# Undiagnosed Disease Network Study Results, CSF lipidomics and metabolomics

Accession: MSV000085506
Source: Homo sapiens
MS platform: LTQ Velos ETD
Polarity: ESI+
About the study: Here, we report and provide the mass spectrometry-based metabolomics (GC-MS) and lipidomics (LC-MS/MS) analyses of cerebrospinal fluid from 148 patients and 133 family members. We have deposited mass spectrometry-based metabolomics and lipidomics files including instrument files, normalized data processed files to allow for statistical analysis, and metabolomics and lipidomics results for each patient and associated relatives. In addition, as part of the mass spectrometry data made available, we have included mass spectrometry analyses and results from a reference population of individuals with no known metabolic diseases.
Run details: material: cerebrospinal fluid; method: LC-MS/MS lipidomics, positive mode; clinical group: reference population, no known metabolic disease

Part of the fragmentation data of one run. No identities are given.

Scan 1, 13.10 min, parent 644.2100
595.029	100
627.559	23
373.160	18
609.058	15
447.180	14
372.176	12
357.163	11
626.357	10
371.122	10
355.086	6
459.424	6
225.106	6
223.092	5
445.118	5
446.143	4
559.110	4
586.328	4
584.102	4
356.078	4
578.677	3
595.657	3
570.150	2
323.937	2
509.396	2
592.770	2
612.715	2
224.062	2
546.214	2
567.546	2
585.482	2
581.782	2
556.452	2
600.145	1
568.902	1
532.916	1
618.275	1

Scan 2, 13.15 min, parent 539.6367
123.042	100
128.954	89
491.459	81
279.697	75
251.091	74
374.691	74
417.765	71
153.920	70
463.075	70
202.005	65
308.884	64
148.080	59
174.032	58
397.976	58

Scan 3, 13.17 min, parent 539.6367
521.351	100
479.252	75
522.282	64
481.288	46
523.423	43
480.400	41
409.289	27
465.240	22
454.126	21
504.204	20
477.236	18
483.262	18
455.122	18
351.256	15
451.253	15
281.222	14
394.065	14
327.319	13
453.383	11
497.211	11
439.258	11
507.220	11
371.367	11
503.188	10
496.001	10
436.957	10
123.081	10
254.877	10
482.325	10
495.223	9
419.055	9
462.914	9
381.435	9
530.773	8
311.268	8
379.899	8

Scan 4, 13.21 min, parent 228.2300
210.123	100
170.157	80
193.166	34
182.098	23
169.110	22
168.178	21
186.147	18
198.109	14
192.128	13
141.081	13
171.186	8
225.961	6
127.027	6
84.104	4
164.974	4
150.136	4
137.086	4
111.072	3
156.940	3

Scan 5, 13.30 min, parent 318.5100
111.124	100
300.359	60
157.126	51
301.279	42
259.223	22
283.077	21
271.826	20
257.963	16
243.008	10
267.269	9
169.085	8
174.192	8
107.130	8
203.148	8
290.301	7
260.180	7
304.266	6

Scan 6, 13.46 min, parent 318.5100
301.202	100
157.044	67
300.298	49
99.083	37
207.203	30
233.179	29
263.113	29
169.012	27
243.158	23
100.960	19
212.219	14
276.078	14
122.163	14
109.141	12
298.227	12
283.322	11
208.262	10
259.133	10
267.324	9
275.059	8
302.233	8
215.239	8
90.105	8
164.964	7
308.665	7

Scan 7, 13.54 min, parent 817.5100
282.987	100
535.459	30
557.498	29
575.492	6
799.549	3
264.990	2
547.210	2
609.284	2
800.680	1
565.325	1
203.025	1
591.262	1

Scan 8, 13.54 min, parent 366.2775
121.042	100
320.296	11
316.761	5
100.044	4
229.217	4

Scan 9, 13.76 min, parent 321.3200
303.317	100
97.115	7
111.111	7
95.119	6
109.121	6
123.106	5
135.118	5
83.118	5
149.125	5
137.106	4
163.177	4
125.121	4
151.154	3
207.202	3
177.146	3
121.122	3
221.231	3
205.204	2
193.197	2
247.218	2
191.180	2
233.234	2
165.161	2
139.133	2
85.089	1
237.230	1
211.223	1
261.217	1
71.094	1
153.159	1

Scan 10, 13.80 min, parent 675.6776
184.074	100
185.078	23
186.080	11
123.101	5
149.905	5
276.880	5
100.912	4
241.931	4
110.969	4
121.089	4
569.323	4
510.011	4

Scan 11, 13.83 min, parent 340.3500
323.321	100
322.347	59
305.328	47
304.317	35
303.299	5
227.208	4
255.264	4
241.211	4
242.235	3
256.296	3
185.185	3
284.354	3
111.118	3
213.189	2
142.139	2
137.174	2
125.161	2
270.313	2
128.140	2
214.274	2
157.123	2
165.207	2
98.116	2
151.123	2
123.140	2
126.170	2
109.087	2
228.242	2
81.110	2
184.229	2
226.276	2
163.136	2
206.189	2
114.144	2
178.208	2
135.100	1

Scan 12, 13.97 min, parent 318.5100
301.256	100
111.100	42
157.139	36
99.129	29
191.181	20
143.186	16
223.244	16
258.184	10
169.221	9
137.083	9
243.100	8
97.113	7
101.098	7
299.290	7
233.082	7
108.134	7
259.126	7
141.138	6
165.158	5
213.057	5
290.249	5
182.235	5
209.188	5
283.188	4
227.077	4
274.176	4
282.016	4
155.001	4
273.099	4
123.098	4
269.712	3

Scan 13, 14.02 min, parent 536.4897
239.150	100
133.086	97
177.113	21
195.123	12
151.097	12
379.306	5
109.101	4
95.086	3
121.101	2
97.101	2
135.117	2
123.117	2
221.139	2
141.164	2
117.092	1
209.191	1
281.052	1
191.181	1
99.117	1

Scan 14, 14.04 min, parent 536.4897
379.276	100
519.440	42
239.129	39
273.193	5
133.054	4
518.504	4
177.080	2
221.155	2
141.123	1
528.084	1

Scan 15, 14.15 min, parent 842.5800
824.232	100
761.066	55
780.228	45
811.053	43
765.940	43
757.210	39
784.778	39
579.210	35
798.543	34
806.203	33
668.600	30
807.106	30
760.311	29
611.434	28
654.379	28
377.331	28
624.519	27
662.607	24
582.288	24
793.854	24
578.330	23
538.502	22
621.668	20
710.427	20
786.793	19
800.613	19
733.692	19
824.983	19
714.055	18
764.448	18
754.689	18
497.337	18
523.680	18
804.711	17
715.184	17
687.266	16

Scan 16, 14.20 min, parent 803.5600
219.149	100
786.370	98
220.146	81
221.167	20
730.452	15
784.931	8
203.144	6
204.131	6
729.252	6
561.305	3
562.255	2
674.206	2
504.226	2
560.284	2
505.262	2
618.408	2
616.974	1
787.012	1
205.240	1

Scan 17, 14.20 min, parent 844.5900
626.269	100
788.648	75
759.469	46
784.485	45
788.043	45
644.414	42
826.661	40
806.190	32
728.861	29
808.662	29
690.778	26
732.422	24
369.247	22
743.548	22
739.893	21
627.510	20
786.586	19
768.489	19
373.195	18
799.810	17
796.910	16
717.401	16
304.067	16
756.303	15
802.715	14
607.913	14
772.296	14
496.350	14
700.464	13
823.417	13
442.439	13
558.070	12
738.806	12
758.711	12
800.999	12
270.290	11

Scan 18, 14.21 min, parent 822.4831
604.354	100
766.531	43
518.261	10
603.696	7
386.186	6
548.504	4
804.686	4
803.875	3
762.559	3
805.736	2
737.199	2

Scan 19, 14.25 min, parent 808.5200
808.516	100
371.178	16
370.175	15
589.346	11
590.348	9
152.007	8
372.180	5
219.175	4
241.157	4
588.343	4
242.160	3
220.178	3
153.011	1
243.163	1

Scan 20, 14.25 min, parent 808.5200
808.510	100
589.374	25
590.339	16
370.177	10
371.164	9
588.367	8
372.159	3
241.111	2
242.173	1

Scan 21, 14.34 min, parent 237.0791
219.134	100
104.122	62
179.091	15
177.097	11
195.239	10
161.181	10
163.197	9
218.206	9
191.109	8
159.166	8
209.115	7
171.212	6
193.158	5
180.058	5
123.094	4
138.171	4
137.131	4
147.117	3
109.128	3
172.154	3
175.208	3
205.250	3
136.169	2
167.122	2
173.176	2
190.116	2
126.952	2
196.164	2
151.046	2
149.139	2
205.937	2
162.194	2
178.160	1
165.090	1
153.154	1

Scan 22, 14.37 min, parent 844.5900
408.360	100
808.750	80
626.296	78
800.267	69
786.050	58
759.299	46
826.495	45
734.900	38
628.577	35
567.064	26
752.289	24
747.051	22
609.280	21
309.212	21
827.534	20
773.373	20
825.004	19
536.001	19
539.306	18
781.186	18
587.344	18
525.441	18
672.487	18
605.281	17
757.084	15
655.428	15
694.224	14
714.371	14
652.110	13
643.917	13
762.125	13
627.101	13
368.879	13
470.365	12
439.285	12
775.288	11

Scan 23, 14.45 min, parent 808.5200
590.344	100
589.332	65
371.103	37
370.062	36
752.397	27
372.180	19
588.320	18
723.194	9
241.085	9
790.226	8
696.238	8
748.428	8
750.248	6
772.297	6
751.196	5
724.206	5
623.601	4
773.198	4
791.221	4
591.273	3
636.566	3

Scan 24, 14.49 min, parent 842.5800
825.376	100
824.360	96
783.002	94
799.182	69
779.327	47
726.956	47
807.562	46
655.301	35
798.233	32
705.292	29
465.531	29
800.116	28
779.998	28
757.439	26
270.247	25
815.462	25
783.851	24
508.544	24
701.011	23
485.344	23
765.853	23
760.601	23
656.522	22
282.236	22
584.458	21
808.372	21
669.443	20
784.452	20
197.204	20
652.712	20
387.355	19
457.544	19
683.270	19
693.593	19
794.401	19
736.884	19

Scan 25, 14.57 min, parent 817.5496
219.146	100
744.439	59
743.602	24
688.442	21
800.591	17
817.558	14
687.538	9
632.357	8
179.112	5
203.116	4
235.178	4
576.255	4
799.537	3
757.433	3
759.392	3
798.770	3
520.069	2
772.572	2
631.411	2
773.384	2
732.027	2
282.917	2
781.474	2
761.497	2
742.284	2
733.230	2
785.584	1
760.297	1
371.141	1
187.166	1
535.421	1
758.349	1
729.292	1
813.681	1
741.233	1
464.139	1

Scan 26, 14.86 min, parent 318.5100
301.189	100
157.055	48
111.129	20
99.003	18
283.156	15
169.158	14
109.116	12
261.101	11
243.253	11
259.035	10
300.157	8
143.177	8
259.922	8
182.928	8
275.091	7
171.152	6
191.211	6
140.090	5
274.038	5
115.060	5
113.053	5
290.263	5
175.217	4
155.196	4
85.048	4
125.159	4
276.131	4
185.197	4
204.186	3
258.072	3
142.143	3
247.016	3
101.042	3
263.176	3
255.013	3
221.180	3

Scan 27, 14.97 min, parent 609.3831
363.173	100
307.111	24
135.081	18
419.239	17
327.066	8
209.230	7
261.300	7
415.249	7
539.226	7
104.014	6
209.078	6
390.152	6
476.921	6
168.931	6

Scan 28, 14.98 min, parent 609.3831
591.362	100
419.171	97
475.273	91
549.048	83
592.349	52
551.308	47
553.419	37
521.323	26
524.016	22
600.424	18
590.476	16
550.284	16
573.174	13
477.174	13
509.191	13
363.254	12
423.238	12
574.241	12
533.363	11
479.212	10
309.238	10
325.356	10
391.163	9
451.218	9
566.819	8
535.027	8
303.170	8
535.629	8
461.261	8
365.176	8
489.365	7
511.093	7
295.078	7
267.992	7
413.308	7
564.981	7

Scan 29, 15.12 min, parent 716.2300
355.071	100
237.080	48
341.019	37
429.090	32
359.029	24
281.052	21
371.102	15
223.064	13
299.062	12
285.011	12
149.045	6
267.000	5
297.085	5
221.084	5
225.045	5
133.088	2
445.129	2
311.094	2
163.061	2
400.985	2
207.031	2
147.065	2
464.268	2
321.731	2
402.296	1
163.816	1
121.047	1
439.693	1
239.097	1
663.101	1
684.946	1
193.233	1
452.008	1
691.358	1
295.988	1

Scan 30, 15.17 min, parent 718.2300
669.148	100
683.104	50
431.116	39
447.062	26
429.154	21
445.121	16
668.249	16
430.100	14
373.139	11
446.186	10
371.021	10
653.203	9
357.085	8
700.640	7
521.187	7
355.129	6
667.217	6
372.129	6
297.045	5
633.233	4
660.368	4
701.702	3
283.151	3
658.615	3
657.895	3
356.158	3
505.144	3
223.183	3
281.099	3
298.120	2
652.552	2
618.950	2
699.923	2
641.309	2
661.153	2
467.043	2
